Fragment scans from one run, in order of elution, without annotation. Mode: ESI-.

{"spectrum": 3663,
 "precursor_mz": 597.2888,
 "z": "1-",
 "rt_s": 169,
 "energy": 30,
 "mz_array": [138.8473,145.9660,301.9537,318.1817],
 "intensity_array": [77,81,80,100]}

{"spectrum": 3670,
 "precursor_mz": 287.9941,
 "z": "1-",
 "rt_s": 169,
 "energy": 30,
 "mz_array": [59.0138,203.9733,227.9745,275.0555],
 "intensity_array": [100,7,12,5]}

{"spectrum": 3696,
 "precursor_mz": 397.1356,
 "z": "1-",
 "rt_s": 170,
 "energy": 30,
 "mz_array": [52.9664,59.0141,121.9548,225.0078,357.1349],
 "intensity_array": [9,12,9,100,9]}

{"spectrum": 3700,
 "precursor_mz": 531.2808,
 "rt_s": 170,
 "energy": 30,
 "mz_array": [59.0140,66.9915,99.0451,186.1375,306.2542],
 "intensity_array": [37,27,32,29,100]}

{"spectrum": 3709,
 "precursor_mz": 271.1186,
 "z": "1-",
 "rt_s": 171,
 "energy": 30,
 "mz_array": [59.0139,87.0087,102.0964,183.1031,194.9844,203.7812,271.1203],
 "intensity_array": [56,66,24,23,26,27,100]}

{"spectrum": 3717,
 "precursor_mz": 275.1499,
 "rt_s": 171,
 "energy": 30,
 "mz_array": [59.0139,87.0086,93.0441,141.0914,275.1516],
 "intensity_array": [100,37,29,29,70]}

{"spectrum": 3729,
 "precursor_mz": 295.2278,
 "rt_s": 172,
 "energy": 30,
 "mz_array": [213.1505,295.2280],
 "intensity_array": [39,100]}

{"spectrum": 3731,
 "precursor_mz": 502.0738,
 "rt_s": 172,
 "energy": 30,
 "mz_array": [305.2487],
 "intensity_array": [100]}

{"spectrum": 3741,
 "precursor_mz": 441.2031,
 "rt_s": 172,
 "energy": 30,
 "mz_array": [59.0139,293.9365,357.0157,396.3024,397.3029,425.0770,441.2037],
 "intensity_array": [9,3,8,7,4,42,100]}

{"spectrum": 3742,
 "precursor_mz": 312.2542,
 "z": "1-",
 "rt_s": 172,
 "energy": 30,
 "mz_array": [59.0139,70.0293,127.9570,223.2077],
 "intensity_array": [100,61,46,77]}

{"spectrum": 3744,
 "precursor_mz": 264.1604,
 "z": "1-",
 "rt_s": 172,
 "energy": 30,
 "mz_array": [76.3130,264.1606],
 "intensity_array": [6,100]}

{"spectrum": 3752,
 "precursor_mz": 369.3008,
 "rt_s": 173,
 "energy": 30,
 "mz_array": [59.0139,155.9661,196.0735,351.2929],
 "intensity_array": [100,60,48,71]}

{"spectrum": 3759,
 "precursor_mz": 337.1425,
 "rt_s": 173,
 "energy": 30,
 "mz_array": [102.5797,146.2647,154.2859,255.1981],
 "intensity_array": [73,100,72,86]}

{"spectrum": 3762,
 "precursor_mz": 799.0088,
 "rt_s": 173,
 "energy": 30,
 "mz_array": [147.0395,305.2509,312.0262,369.2286,592.4494,767.9476],
 "intensity_array": [87,89,82,88,98,100]}

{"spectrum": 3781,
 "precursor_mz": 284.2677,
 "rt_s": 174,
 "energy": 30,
 "mz_array": [57.0249,59.0139,208.8685,284.2675],
 "intensity_array": [8,13,9,100]}

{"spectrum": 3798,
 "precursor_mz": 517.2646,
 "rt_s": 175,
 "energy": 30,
 "mz_array": [59.0139,61.9883,66.9422,72.0720,215.0906,227.0060,293.0727,346.8824,504.1908],
 "intensity_array": [87,100,33,30,45,39,53,34,41]}

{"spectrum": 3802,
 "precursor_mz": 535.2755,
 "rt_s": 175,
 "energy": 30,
 "mz_array": [59.0139,106.9726,123.0493,173.9329,281.2505,287.3000,517.2716],
 "intensity_array": [55,33,36,34,100,39,36]}

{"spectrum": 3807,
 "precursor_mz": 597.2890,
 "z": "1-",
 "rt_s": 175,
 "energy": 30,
 "mz_array": [73.9144,75.1825,122.7158,138.5283,146.2025,171.4881,315.0742],
 "intensity_array": [96,100,97,88,80,90,92]}

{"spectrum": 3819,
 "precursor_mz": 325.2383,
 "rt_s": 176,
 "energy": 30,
 "mz_array": [82.9838,173.0546,281.2121,325.2362],
 "intensity_array": [51,45,62,100]}

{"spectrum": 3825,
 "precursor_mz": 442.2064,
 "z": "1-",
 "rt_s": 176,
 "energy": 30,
 "mz_array": [61.9885,121.0291,426.0797,442.2087],
 "intensity_array": [10,11,25,100]}

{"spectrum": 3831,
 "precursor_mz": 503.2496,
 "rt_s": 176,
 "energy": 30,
 "mz_array": [59.0138,64.0683,87.0093,201.0773,242.7650,305.2493,306.2543],
 "intensity_array": [100,31,43,54,30,61,66]}

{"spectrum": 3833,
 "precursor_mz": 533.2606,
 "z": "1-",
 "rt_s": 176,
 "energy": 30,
 "mz_array": [59.0142,61.1057,87.7276,97.3663,166.2056,264.4830],
 "intensity_array": [100,81,70,84,73,75]}

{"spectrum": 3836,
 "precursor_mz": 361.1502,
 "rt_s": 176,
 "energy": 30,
 "mz_array": [59.0138,301.1661],
 "intensity_array": [53,100]}

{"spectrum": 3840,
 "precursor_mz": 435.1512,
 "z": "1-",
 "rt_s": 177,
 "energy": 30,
 "mz_array": [57.0344,59.0138,351.0562,419.1201,435.1518],
 "intensity_array": [3,35,4,5,100]}

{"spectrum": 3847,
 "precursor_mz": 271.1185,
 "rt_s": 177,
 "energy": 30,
 "mz_array": [59.0140,73.0290,139.0776,183.1015,213.1487,271.1205],
 "intensity_array": [30,28,38,37,30,100]}

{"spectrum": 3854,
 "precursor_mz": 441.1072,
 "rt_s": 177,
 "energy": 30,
 "mz_array": [59.0139,102.0996,199.9506,248.0627,339.2314,396.3004,397.3020,425.0788],
 "intensity_array": [64,20,20,19,29,100,23,65]}

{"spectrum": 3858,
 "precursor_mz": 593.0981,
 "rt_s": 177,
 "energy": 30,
 "mz_array": [87.0086,87.6299,293.2483,527.2260],
 "intensity_array": [93,91,100,91]}

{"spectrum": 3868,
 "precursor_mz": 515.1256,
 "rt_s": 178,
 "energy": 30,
 "mz_array": [59.0137,159.1150,213.1498,225.0086,293.0714,357.2485,441.3700],
 "intensity_array": [90,63,86,68,78,41,100]}

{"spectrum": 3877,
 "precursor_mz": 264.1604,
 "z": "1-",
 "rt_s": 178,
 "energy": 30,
 "mz_array": [107.1350,138.1804,160.8915,233.9809,264.1604],
 "intensity_array": [5,6,6,6,100]}

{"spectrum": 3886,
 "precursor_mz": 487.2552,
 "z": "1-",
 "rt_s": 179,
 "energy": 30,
 "mz_array": [59.0139,77.0327,87.0090,187.8029,235.9104,472.8036],
 "intensity_array": [100,44,37,35,42,40]}

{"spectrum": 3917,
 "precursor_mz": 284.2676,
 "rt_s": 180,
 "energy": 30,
 "mz_array": [67.0057,121.0293,284.2674],
 "intensity_array": [11,13,100]}

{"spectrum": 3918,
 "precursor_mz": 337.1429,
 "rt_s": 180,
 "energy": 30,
 "mz_array": [59.0137,100.0088,131.0204],
 "intensity_array": [100,53,54]}

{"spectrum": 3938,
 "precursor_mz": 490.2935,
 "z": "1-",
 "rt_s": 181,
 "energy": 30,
 "mz_array": [59.0141,113.8806,205.7982,294.2534],
 "intensity_array": [100,33,35,62]}

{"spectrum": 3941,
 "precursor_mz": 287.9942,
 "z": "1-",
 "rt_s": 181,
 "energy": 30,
 "mz_array": [59.0138,164.9240,203.9728,227.9746],
 "intensity_array": [100,6,10,17]}

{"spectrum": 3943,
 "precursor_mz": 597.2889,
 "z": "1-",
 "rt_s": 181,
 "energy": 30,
 "mz_array": [97.0662,244.8353,352.0448],
 "intensity_array": [100,94,84]}

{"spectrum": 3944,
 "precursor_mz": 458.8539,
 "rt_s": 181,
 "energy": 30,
 "mz_array": [59.0138,78.9190,80.9167,83.9451,147.8548,230.2052,284.9756,285.9742,286.9720,372.1945],
 "intensity_array": [94,48,100,12,17,17,22,18,33,14]}

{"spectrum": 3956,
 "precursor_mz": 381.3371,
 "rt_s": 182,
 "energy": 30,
 "mz_array": [59.0139,104.8824,112.8729,217.0040,381.3415],
 "intensity_array": [16,9,10,12,100]}

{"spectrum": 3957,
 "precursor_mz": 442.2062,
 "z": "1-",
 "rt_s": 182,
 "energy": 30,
 "mz_array": [51.2240,66.1207,66.5750,73.5793,110.9651,112.2871,131.2888,133.7592,249.2624,442.2072],
 "intensity_array": [6,6,6,7,6,6,7,7,7,100]}

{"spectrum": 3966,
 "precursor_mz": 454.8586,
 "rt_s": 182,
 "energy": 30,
 "mz_array": [59.0139,108.9072,109.0897,138.8951,405.8703,437.3611],
 "intensity_array": [100,41,46,40,43,63]}

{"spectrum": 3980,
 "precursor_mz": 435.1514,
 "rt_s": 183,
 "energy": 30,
 "mz_array": [59.0138,351.0599,419.1207,435.1520],
 "intensity_array": [100,5,6,88]}

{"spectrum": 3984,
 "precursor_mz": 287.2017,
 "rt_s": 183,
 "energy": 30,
 "mz_array": [59.0138,203.9738,227.9734,243.2121,287.2012],
 "intensity_array": [100,9,10,14,21]}

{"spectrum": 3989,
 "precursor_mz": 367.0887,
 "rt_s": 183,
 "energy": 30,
 "mz_array": [139.1611,208.7938,351.0587,367.0887],
 "intensity_array": [10,11,24,100]}

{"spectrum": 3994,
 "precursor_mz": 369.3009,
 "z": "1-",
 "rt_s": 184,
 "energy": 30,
 "mz_array": [59.0772,75.0563,92.0919,197.1387,211.9355,297.8305,351.2932,369.3049],
 "intensity_array": [16,15,17,18,16,16,30,100]}

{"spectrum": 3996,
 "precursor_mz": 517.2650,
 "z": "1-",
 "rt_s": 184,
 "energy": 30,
 "mz_array": [59.0140,61.9883,70.8771,145.8996,398.2820,413.8966],
 "intensity_array": [100,41,31,31,31,49]}

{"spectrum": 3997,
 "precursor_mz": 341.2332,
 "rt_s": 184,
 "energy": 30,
 "mz_array": [59.0139,59.9479,341.2326],
 "intensity_array": [74,41,100]}

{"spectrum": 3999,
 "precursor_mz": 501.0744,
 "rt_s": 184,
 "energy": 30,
 "mz_array": [59.0139,250.9147,284.9754,353.0374,433.8734,501.0750],
 "intensity_array": [100,24,50,58,26,74]}

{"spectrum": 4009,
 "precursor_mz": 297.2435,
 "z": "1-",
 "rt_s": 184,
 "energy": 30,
 "mz_array": [244.7847,297.2435],
 "intensity_array": [1,100]}

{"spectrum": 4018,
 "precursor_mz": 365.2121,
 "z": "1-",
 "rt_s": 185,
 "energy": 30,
 "mz_array": [150.9890,306.7135,365.2124],
 "intensity_array": [21,4,100]}

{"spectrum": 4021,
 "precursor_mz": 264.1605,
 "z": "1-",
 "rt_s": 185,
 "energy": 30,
 "mz_array": [53.8702,54.0367,59.1183,79.5300,108.7372,110.1819,129.5920,134.4227,264.1603],
 "intensity_array": [8,7,8,9,8,8,7,7,100]}

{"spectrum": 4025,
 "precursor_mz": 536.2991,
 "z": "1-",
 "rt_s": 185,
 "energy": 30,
 "mz_array": [61.9885,151.0728,281.2492,493.4342,536.3043],
 "intensity_array": [14,14,100,13,19]}

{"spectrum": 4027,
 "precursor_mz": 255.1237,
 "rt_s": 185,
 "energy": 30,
 "mz_array": [167.0710,255.1247],
 "intensity_array": [81,100]}

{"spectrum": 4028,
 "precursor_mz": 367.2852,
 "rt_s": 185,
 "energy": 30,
 "mz_array": [351.0566,367.2875],
 "intensity_array": [41,100]}

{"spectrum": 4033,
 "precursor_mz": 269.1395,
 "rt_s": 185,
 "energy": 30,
 "mz_array": [183.1081],
 "intensity_array": [100]}

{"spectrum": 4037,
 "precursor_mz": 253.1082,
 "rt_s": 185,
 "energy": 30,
 "mz_array": [51.2742,56.5756,144.6760,209.1545],
 "intensity_array": [19,19,19,100]}

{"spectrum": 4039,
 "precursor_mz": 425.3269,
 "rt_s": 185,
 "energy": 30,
 "mz_array": [150.9884,154.8370,261.7875,365.1633,425.3322],
 "intensity_array": [100,17,16,44,71]}

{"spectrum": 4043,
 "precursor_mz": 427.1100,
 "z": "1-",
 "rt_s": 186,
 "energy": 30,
 "mz_array": [53.3426,54.5255,56.3476,58.7497,59.0138,62.8761,96.6055,110.3996,206.4122,367.0890,369.2634],
 "intensity_array": [5,5,5,5,100,5,5,6,7,85,5]}

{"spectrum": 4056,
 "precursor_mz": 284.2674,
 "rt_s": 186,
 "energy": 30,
 "mz_array": [54.6576,59.0139,264.5185,267.1942,284.2675],
 "intensity_array": [8,9,9,9,100]}

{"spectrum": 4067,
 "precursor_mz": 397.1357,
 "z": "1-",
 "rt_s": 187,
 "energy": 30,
 "mz_array": [59.0139,218.2637,225.0081,229.1151,339.2917],
 "intensity_array": [87,55,100,61,54]}

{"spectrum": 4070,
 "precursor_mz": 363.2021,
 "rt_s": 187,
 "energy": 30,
 "mz_array": [59.0139,89.9993,99.0455,166.9337],
 "intensity_array": [100,36,34,32]}

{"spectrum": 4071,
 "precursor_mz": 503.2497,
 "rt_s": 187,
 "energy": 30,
 "mz_array": [59.0137,88.8822,99.0446,103.0631,224.0480,334.1839],
 "intensity_array": [100,50,49,39,55,54]}

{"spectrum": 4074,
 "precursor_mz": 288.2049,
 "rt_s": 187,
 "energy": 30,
 "mz_array": [59.0138,203.9733,227.9743],
 "intensity_array": [100,13,17]}

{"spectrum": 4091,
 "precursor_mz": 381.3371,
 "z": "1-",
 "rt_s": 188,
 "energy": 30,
 "mz_array": [91.0220,159.0845,217.0026,381.3403],
 "intensity_array": [19,64,14,100]}

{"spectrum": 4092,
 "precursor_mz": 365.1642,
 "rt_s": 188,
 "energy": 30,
 "mz_array": [61.2417,90.1746,150.9887,180.1346],
 "intensity_array": [9,11,100,11]}

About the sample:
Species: Caenorhabditis elegans
Mass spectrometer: Thermo Orbitrap ID-X Tribrid
Study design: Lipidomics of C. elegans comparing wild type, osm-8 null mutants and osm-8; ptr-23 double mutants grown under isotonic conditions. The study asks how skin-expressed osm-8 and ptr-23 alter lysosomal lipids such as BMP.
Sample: genotype: osm-8(dr170) ptr-23(dr180) double mutant; medium: NGM plates with OP50, 51 mM NaCl; time: day 1 adult; method: negative mode lipidomics, C18; material: whole worms (day 1 adults)
Study: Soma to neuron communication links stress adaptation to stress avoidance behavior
